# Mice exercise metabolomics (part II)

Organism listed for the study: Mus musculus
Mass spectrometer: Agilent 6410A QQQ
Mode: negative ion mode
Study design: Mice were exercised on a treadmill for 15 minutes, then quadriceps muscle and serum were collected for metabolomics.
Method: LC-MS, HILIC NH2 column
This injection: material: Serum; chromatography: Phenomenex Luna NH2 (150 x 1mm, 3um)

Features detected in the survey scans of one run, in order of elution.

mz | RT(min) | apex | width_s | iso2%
250.876 | 16.14 | 1.0e3 | 13 | -
644.033 | 16.16 | 2.9e3 | 8 | -
173.086 | 16.16 | 1.8e3 | 35 | -
145.057 | 16.16 | 1.3e3 | 20 | -
302.543 | 16.16 | 1.1e3 | 7 | -
129.097 | 16.16 | 1.1e3 | 59 | -
131.039 | 16.16 | 1.1e3 | 14 | -
186.983 | 16.17 | 1.4e3 | 35 | -
205.078 | 16.17 | 1.3e3 | 19 | -
188.979 | 16.17 | 1.1e3 | 13 | -
248.981 | 16.19 | 3.4e3 | 19 | -
270.874 | 16.19 | 2.8e3 | 10 | -
230.919 | 16.19 | 1.4e3 | 16 | -
822.106 | 16.19 | 1.3e3 | 9 | -
190.905 | 16.19 | 1.2e3 | 7 | -
289.040 | 16.19 | 1.2e3 | 7 | -
346.847 | 16.21 | 2.5e3 | 10 | -
258.930 | 16.21 | 1.1e3 | 17 | -
476.180 | 16.21 | 1.0e3 | 13 | -
784.151 | 16.22 | 3.8e3 | 9 | -
118.950 | 16.22 | 3.2e3 | 7 | -
350.847 | 16.22 | 1.7e3 | 13 | -
238.090 | 16.22 | 1.6e3 | 10 | -
135.040 | 16.22 | 1.3e3 | 10 | -
241.153 | 16.22 | 1.3e3 | 7 | -
224.175 | 16.22 | 1.0e3 | 6 | -
290.876 | 16.24 | 3.2e3 | 7 | -
283.271 | 16.24 | 2.0e3 | 35 | -
268.871 | 16.24 | 1.7e3 | 9 | -
306.826 | 16.24 | 1.2e3 | 8 | -
348.836 | 16.26 | 1.3e3 | 24 | -
115.081 | 16.26 | 1.2e3 | 55 | -
457.975 | 16.26 | 1.2e3 | 5 | -
272.863 | 16.26 | 1.1e3 | 7 | -
270.941 | 16.27 | 2.5e3 | 28 | -
288.958 | 16.27 | 2.3e3 | 8 | -
187.105 | 16.27 | 1.9e3 | 26 | -
344.037 | 16.27 | 1.8e3 | 12 | -
360.008 | 16.29 | 3.4e3 | 7 | -
173.965 | 16.29 | 3.2e3 | 30 | -
